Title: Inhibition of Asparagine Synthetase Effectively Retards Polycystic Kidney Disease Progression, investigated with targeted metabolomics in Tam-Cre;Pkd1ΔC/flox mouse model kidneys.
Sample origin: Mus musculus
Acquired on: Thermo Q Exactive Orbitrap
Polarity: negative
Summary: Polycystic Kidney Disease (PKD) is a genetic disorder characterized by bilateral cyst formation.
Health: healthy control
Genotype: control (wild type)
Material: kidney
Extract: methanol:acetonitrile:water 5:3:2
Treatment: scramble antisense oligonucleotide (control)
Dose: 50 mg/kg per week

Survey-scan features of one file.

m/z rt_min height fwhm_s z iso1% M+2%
748.527 2.70 2.1e5 2 - - -
375.278 2.70 1.9e5 6 - - -
299.259 2.70 1.9e5 2 - - -
441.263 2.70 1.7e5 3 - - -
723.478 2.70 1.0e5 4 - - -
101.062 2.70 9.7e4 3 - - -
846.615 2.70 9.1e4 8 - - -
313.079 2.70 8.7e4 3 - - -
266.151 2.70 7.9e4 3 - - -
429.108 2.71 6.3e5 1 1 30 17
117.932 2.71 2.3e5 4 - - -
97.328 2.71 1.6e5 1 - - -
465.085 2.71 1.4e5 1 - - -
739.941 2.71 1.4e5 4 2 77 -
203.056 2.71 1.0e5 6 - - -
769.952 2.71 9.3e4 2 - - -
175.061 2.71 8.3e4 4 - - -
526.294 2.71 8.0e4 2 - - -
498.704 2.71 6.5e4 2 - - -
878.591 2.71 9.4e4 11 - - -
659.544 2.72 1.9e5 2 - - -
152.002 2.72 8.4e4 4 - - -
259.082 2.72 8.0e4 2 - - -
215.859 2.72 7.1e4 5 - - -
231.087 2.72 1.8e5 9 - - -
459.351 2.73 1.2e5 7 - - -
688.582 2.73 5.8e4 2 - - -
84.009 2.73 7.2e4 5 - - -
836.540 2.73 7.2e4 3 - - -
97.328 2.74 1.4e5 2 - - -
65.015 2.74 1.2e5 9 - - -
93.824 2.74 1.0e5 7 - - -
763.446 2.74 9.6e4 3 - - -
614.563 2.74 6.0e4 4 - - -
340.000 2.74 5.8e4 2 - - -
173.046 2.74 5.8e5 31 - - -
473.385 2.74 4.1e5 23 - - -
533.352 2.74 3.5e5 22 - - -
457.317 2.74 2.5e5 2 - - -
117.926 2.74 1.6e5 4 - - -
687.579 2.74 1.3e5 4 - - -
843.594 2.74 1.2e5 5 - - -
855.595 2.74 1.2e5 4 - - -
118.016 2.74 1.1e5 12 - - -
677.549 2.74 1.1e5 12 - - -
832.600 2.74 1.0e5 11 - - -
266.151 2.74 9.6e4 4 - - -
201.113 2.74 8.1e4 2 - - -
536.406 2.74 7.9e4 2 - - -
145.087 2.74 7.8e4 2 - - -
724.988 2.74 7.4e4 4 - - -
747.566 2.74 7.0e4 1 - - -
287.994 2.74 6.9e4 7 - - -
747.518 2.74 2.7e5 2 - - -
273.134 2.74 1.1e5 7 - - -
391.289 2.74 1.1e5 5 - - -
866.591 2.74 1.1e5 19 - - -
297.244 2.75 2.2e5 2 - - -
301.217 2.75 1.3e5 2 - - -
171.139 2.75 1.1e5 4 - - -
415.325 2.75 9.1e4 2 - - -
103.004 2.75 8.6e4 2 - - -
631.513 2.75 8.5e4 1 - - -
469.283 2.75 8.2e4 4 - - -
91.004 2.75 8.0e4 5 - - -
387.294 2.75 6.0e4 3 - - -
592.866 2.75 1.5e5 4 - - -
299.223 2.75 1.2e5 3 - - -
128.035 2.75 1.1e5 2 - - -
199.061 2.75 9.4e4 4 - - -
727.610 2.76 1.8e5 2 1 51 -
592.364 2.76 7.7e4 2 - - -
763.947 2.76 7.5e4 3 - - -
349.205 2.76 1.1e5 3 - - -
257.140 2.76 8.8e4 2 - - -
75.009 2.76 7.0e4 4 - - -
417.304 2.76 6.1e4 4 - - -
194.906 2.77 4.5e5 31 - - -
375.278 2.77 2.3e5 4 - - -
868.607 2.77 1.2e5 5 - - -
217.072 2.77 1.0e5 14 - - -
390.296 2.77 9.5e4 1 - - -
551.362 2.77 6.7e4 4 - - -
145.051 2.77 6.2e4 4 - - -
850.560 2.77 6.1e4 3 - - -
83.025 2.77 3.4e5 9 - - -
476.278 2.77 3.2e5 5 1 33 -
166.994 2.77 2.5e5 11 - - -
869.555 2.77 2.4e5 4 - - -
71.014 2.77 8.5e4 4 - - -
72.993 2.77 8.1e4 9 - - -
498.705 2.77 8.0e4 2 2 95 -
343.268 2.77 5.9e4 2 - - -
165.019 2.78 2.6e5 51 - - -
106.041 2.78 2.5e5 6 - - -
870.558 2.78 2.4e5 3 - - -
843.539 2.78 2.1e5 4 1 86 -
273.098 2.78 1.7e5 5 - - -
213.077 2.78 8.8e4 2 - - -
97.931 2.78 8.3e4 2 - - -
169.051 2.78 7.7e4 4 - - -
199.851 2.78 5.8e4 2 - - -
343.171 2.78 9.6e4 3 - - -
98.506 2.78 9.5e4 3 - - -
812.535 2.78 9.3e4 3 - - -
143.035 2.79 7.2e4 3 - - -
159.030 2.79 6.4e4 1 - - -
119.933 2.79 2.5e5 20 - - -
753.625 2.79 2.4e5 2 1 60 -
375.221 2.79 2.1e5 2 - - -
67.726 2.79 1.4e5 2 - - -
329.249 2.79 5.9e5 2 1 22 -
88.004 2.79 2.8e5 21 - - -
325.238 2.79 1.9e5 2 - - -
315.210 2.79 1.2e5 2 - - -
411.348 2.79 1.0e5 2 - - -
259.082 2.79 9.1e4 2 - - -
763.446 2.80 1.0e5 4 - - -
161.046 2.80 1.0e5 15 - - -
340.000 2.80 6.2e4 2 - - -
98.395 2.80 6.1e5 1 - - -
239.060 2.80 4.9e5 2 - - -
375.278 2.80 1.8e5 3 - - -
795.517 2.80 1.5e5 9 1 76 -
97.328 2.80 1.4e5 3 - - -
326.078 2.80 1.0e5 2 - - -
598.370 2.80 7.9e4 11 - - -
114.020 2.80 6.6e4 2 - - -
313.079 2.81 1.8e5 2 - - -
185.082 2.81 1.1e5 5 - - -
337.206 2.81 7.3e4 1 - - -
222.125 2.81 6.8e4 2 - - -
589.336 2.81 5.8e4 2 - - -
325.079 2.81 4.0e5 6 - - -
287.223 2.81 1.0e5 1 - - -
389.286 2.81 8.9e4 2 - - -
355.264 2.81 8.7e4 1 - - -
251.060 2.81 7.7e4 4 - - -
613.395 2.81 7.0e4 1 - - -
769.951 2.81 7.0e4 2 - - -
366.222 2.81 6.2e4 3 - - -
265.148 2.82 5.9e5 75 - - -
799.550 2.82 8.5e4 2 - - -
365.272 2.82 8.0e4 3 - - -
127.040 2.82 7.3e4 2 - - -
669.299 2.82 1.5e5 2 - - -
196.028 2.82 9.0e4 10 - - -
739.941 2.82 7.5e4 2 - - -
221.388 2.82 5.9e4 2 - - -
298.156 2.83 1.7e5 9 - - -
719.466 2.83 1.3e5 9 1 53 -
724.486 2.83 1.3e5 5 - - -
152.002 2.83 9.4e4 6 - - -
98.507 2.83 6.4e5 4 - - -
78.919 2.83 5.4e5 59 - - -
173.046 2.83 4.7e5 4 - - -
889.562 2.83 2.1e5 4 - - -
340.203 2.83 1.6e5 8 - - -
98.618 2.83 1.4e5 4 - - -
160.038 2.83 8.3e4 11 - - -
299.259 2.83 2.7e5 2 - - -
257.103 2.83 1.0e5 9 - - -
194.049 2.83 9.8e4 6 - - -
367.272 2.83 7.6e4 6 - - -
221.389 2.84 9.3e4 4 - - -
534.355 2.84 9.1e4 9 - - -
538.377 2.84 7.5e4 4 - - -
236.096 2.84 4.3e5 12 - - -
365.247 2.84 3.8e5 2 - - -
794.533 2.84 3.4e5 9 1 54 -
592.364 2.84 1.2e5 8 - - -
536.406 2.84 9.9e4 6 - - -
203.056 2.84 8.2e4 7 - - -
175.061 2.84 7.7e4 3 - - -
375.276 2.85 4.0e5 2 1 28 -
693.471 2.85 1.8e5 5 1 55 -
500.720 2.85 1.5e5 3 - - -
327.180 2.85 1.1e5 3 - - -
367.243 2.85 1.1e5 2 - - -
702.597 2.85 8.6e4 3 - - -
242.176 2.85 8.0e4 3 - - -
80.917 2.85 6.0e5 49 - - -
433.332 2.85 1.7e5 1 - - -
266.151 2.85 9.9e4 5 - - -
725.996 2.85 9.5e4 1 - - -
93.824 2.85 8.2e4 4 - - -
68.996 2.86 2.3e5 14 - - -
339.327 2.86 1.8e5 7 - - -
499.712 2.86 1.3e5 2 - - -
309.174 2.86 1.2e5 6 - - -
199.851 2.86 1.0e5 2 - - -
366.250 2.86 1.0e5 2 - - -
775.550 2.86 3.6e5 8 - - -
715.610 2.86 1.2e5 2 1 65 -
486.273 2.86 8.4e4 9 - - -
75.009 2.86 6.9e4 4 - - -
315.145 2.86 6.6e4 2 - - -
337.205 2.87 1.1e5 2 - - -
219.852 2.87 7.7e4 2 - - -
106.926 2.87 7.5e4 5 - - -
133.992 2.87 6.9e4 3 - - -
397.255 2.87 5.9e4 5 - - -
248.080 2.87 4.7e5 23 - - -
720.470 2.87 8.0e4 4 - - -
635.544 2.88 3.4e5 2 1 46 -
719.487 2.88 3.0e5 4 1 51 -
486.704 2.88 2.5e5 4 - - -
776.553 2.88 2.0e5 7 1 34 -
876.501 2.88 1.7e5 1 - - -
762.944 2.88 1.4e5 9 2 72 -
843.594 2.88 1.3e5 11 - - -
277.052 2.88 6.9e4 2 - - -
341.196 2.88 6.7e4 4 - - -
201.113 2.88 6.4e4 4 - - -
816.532 2.88 1.3e5 11 - - -
227.092 2.88 8.1e4 4 - - -
259.082 2.88 7.7e4 3 - - -
589.336 2.88 6.1e4 4 - - -
749.532 2.88 1.1e5 2 - - -
912.569 2.88 9.8e4 9 - - -
194.049 2.88 9.8e4 2 - - -
261.984 2.88 7.9e4 3 - - -
213.150 2.88 7.3e4 4 - - -
213.077 2.88 7.2e4 6 - - -
103.040 2.88 7.1e4 5 - - -
174.934 2.88 6.7e4 2 - - -
147.412 2.88 6.3e4 3 - - -
97.328 2.89 1.3e5 5 - - -
327.254 2.89 1.1e5 2 - - -
161.046 2.89 1.0e5 6 - - -
365.342 2.89 9.6e4 6 - - -
91.004 2.89 8.0e4 6 - - -
878.591 2.89 1.3e5 4 - - -
415.307 2.89 9.7e4 2 - - -
287.994 2.89 8.8e4 4 - - -
215.056 2.89 7.8e4 8 - - -
221.082 2.89 7.7e4 5 - - -
612.386 2.89 6.7e4 3 - - -
392.317 2.90 1.6e5 8 - - -
485.349 2.90 1.5e5 2 - - -
487.707 2.90 1.0e5 6 - - -
112.955 2.90 1.0e5 22 - - -
617.482 2.90 9.5e4 10 - - -
598.370 2.90 8.8e4 2 - - -
145.051 2.90 7.5e4 4 - - -
84.009 2.90 7.0e4 2 - - -
143.035 2.90 6.8e4 2 - - -
287.114 2.90 1.2e5 16 - - -
742.538 2.90 9.5e4 7 - - -
723.479 2.90 8.1e4 4 - - -
327.180 2.90 7.9e4 6 - - -
97.931 2.90 6.7e4 4 - - -
868.607 2.91 1.2e5 5 - - -
832.600 2.91 7.5e4 4 - - -
71.014 2.91 7.2e4 5 - - -
313.165 2.91 1.3e5 2 - - -
353.200 2.91 9.4e4 2 - - -
653.459 2.91 8.4e4 6 - - -
271.119 2.91 8.1e4 5 - - -
273.134 2.91 7.3e4 6 - - -
597.529 2.92 4.1e5 2 1 25 -
117.933 2.92 3.2e5 2 - - -
381.337 2.92 2.3e5 2 - - -
375.277 2.92 1.9e5 3 - - -
97.328 2.92 1.4e5 4 - - -
852.576 2.92 1.3e5 8 - - -
266.151 2.92 1.2e5 2 - - -
157.087 2.92 1.0e5 6 - - -
279.127 2.92 8.6e4 3 - - -
459.351 2.92 8.5e4 13 - - -
821.566 2.92 8.4e4 2 - - -
168.989 2.92 8.2e4 8 - - -
93.824 2.92 8.0e4 5 - - -
341.196 2.92 8.0e4 2 - - -
237.099 2.92 7.4e4 6 - - -
817.535 2.92 6.7e4 2 - - -
307.195 2.92 6.2e4 2 - - -
85.030 2.92 6.1e4 3 - - -
171.139 2.92 9.9e4 8 - - -
892.607 2.92 7.7e4 8 - - -
724.484 2.92 6.5e4 2 - - -
103.004 2.92 1.1e5 8 - - -
419.320 2.92 7.1e4 6 - - -
328.232 2.92 6.5e4 5 - - -
443.260 2.92 6.3e4 4 - - -
340.000 2.92 6.2e4 5 - - -
309.174 2.93 8.5e4 9 - - -
72.993 2.93 6.9e4 8 - - -
94.981 2.94 1.8e5 4 - - -
399.097 2.94 1.1e5 3 - - -
199.007 2.94 1.1e5 5 - - -
227.202 2.94 7.1e4 7 - - -
313.079 2.94 6.2e4 2 - - -
136.893 2.94 9.0e4 4 - - -
147.412 2.94 8.0e4 4 - - -
678.553 2.94 7.7e4 3 - - -
761.581 2.94 7.4e4 5 - - -
369.268 2.94 6.8e4 8 - - -
375.278 2.95 1.6e5 2 - - -
120.931 2.95 5.8e4 5 - - -
185.118 2.95 9.2e4 5 - - -
115.950 2.95 8.2e4 2 - - -
222.121 2.95 7.4e4 6 - - -
229.072 2.95 6.8e4 4 - - -
389.292 2.96 3.1e5 3 - - -
305.249 2.96 2.9e5 2 - - -
641.591 2.96 2.5e5 3 1 49 -
836.538 2.96 1.9e5 4 - - -
82.834 2.96 1.3e5 5 - - -
367.270 2.96 1.2e5 2 - - -
614.358 2.96 1.1e5 4 - - -
724.989 2.96 1.0e5 2 - - -
171.066 2.96 8.6e4 2 - - -
243.124 2.96 8.0e4 5 - - -
134.047 2.96 7.6e4 5 - - -
739.941 2.96 6.9e4 1 - - -
378.302 2.96 6.5e4 4 - - -
243.087 2.96 5.7e4 3 - - -
107.923 2.96 7.4e5 17 - - -
771.518 2.96 4.6e5 6 1 44 -
375.278 2.96 1.8e5 4 - - -
375.309 2.96 1.8e5 3 - - -
521.387 2.96 1.5e5 2 - - -
97.328 2.96 1.3e5 3 - - -
157.886 2.96 9.2e4 3 - - -
131.035 2.96 8.3e4 6 - - -
511.368 2.96 8.2e4 3 - - -
277.051 2.96 7.4e4 3 - - -
253.217 2.96 7.2e4 2 - - -
899.494 2.97 2.6e5 15 - - -
903.525 2.97 2.4e5 4 - - -
661.560 2.97 1.6e5 2 - - -
487.710 2.97 1.0e5 6 - - -
845.427 2.97 1.0e5 3 - - -
909.550 2.97 8.4e4 5 - - -
341.196 2.97 8.2e4 3 - - -
75.009 2.97 7.0e4 10 - - -
614.563 2.97 6.9e4 8 - - -
473.403 2.97 6.1e4 2 - - -
835.534 2.97 3.5e5 5 - - -
855.595 2.97 9.5e4 5 - - -
217.072 2.97 7.6e4 3 - - -
671.466 2.97 6.7e4 3 - - -
538.378 2.97 6.2e4 2 - - -
389.281 2.97 6.1e4 3 - - -
592.866 2.97 5.7e4 2 - - -
215.056 2.97 8.0e4 6 - - -
812.536 2.97 6.2e4 1 - - -
872.496 2.97 6.1e4 2 - - -
106.041 2.98 2.7e5 6 - - -
501.221 2.98 1.1e5 6 - - -
866.591 2.98 1.1e5 4 - - -
688.581 2.98 8.3e4 3 - - -
159.030 2.98 7.1e4 3 - - -
203.056 2.98 6.3e4 2 - - -
325.079 2.98 2.5e5 3 - - -
819.594 2.98 1.2e5 9 - - -
425.185 2.98 1.2e5 6 - - -
521.397 2.98 1.1e5 14 - - -
266.151 2.98 9.3e4 18 - - -
259.082 2.98 7.9e4 10 - - -
821.567 2.98 6.4e4 2 - - -
702.597 2.99 1.0e5 9 - - -
341.270 2.99 3.4e5 2 1 31 -
117.926 2.99 1.9e5 4 - - -
337.311 2.99 1.1e5 5 - - -
175.061 2.99 6.6e4 3 - - -
91.004 2.99 6.3e4 4 - - -
389.293 3.00 3.1e5 7 - - -
83.025 3.00 3.0e5 2 - - -
157.087 3.00 9.1e4 2 - - -
395.293 3.00 6.0e4 4 - - -
677.449 3.00 5.8e4 4 - - -
464.315 3.00 1.0e5 10 - - -
66.010 3.00 7.5e4 9 - - -
378.301 3.00 7.4e4 6 - - -
539.326 3.00 6.7e4 6 - - -
739.941 3.00 6.4e4 1 - - -
499.364 3.01 1.9e5 2 - - -
97.328 3.01 1.4e5 4 - - -
521.387 3.01 1.1e5 5 - - -
950.522 3.01 6.4e4 2 - - -
171.048 3.01 6.4e4 3 - - -
837.541 3.01 5.7e4 4 - - -
375.309 3.01 1.4e5 2 - - -
199.851 3.01 9.3e4 13 - - -
297.243 3.01 7.0e4 2 - - -
558.401 3.01 7.0e4 2 - - -
393.313 3.01 5.9e4 3 - - -
65.015 3.01 1.3e5 3 - - -
229.108 3.01 9.7e4 8 - - -
589.336 3.01 8.4e4 4 - - -
115.950 3.02 6.2e4 2 - - -
117.932 3.02 2.2e5 2 - - -
157.123 3.02 1.2e5 20 - - -
257.103 3.02 1.2e5 9 - - -
199.061 3.02 1.2e5 7 - - -
868.607 3.02 9.7e4 4 - - -
271.119 3.02 6.7e4 2 - - -
240.077 3.02 6.6e4 6 - - -
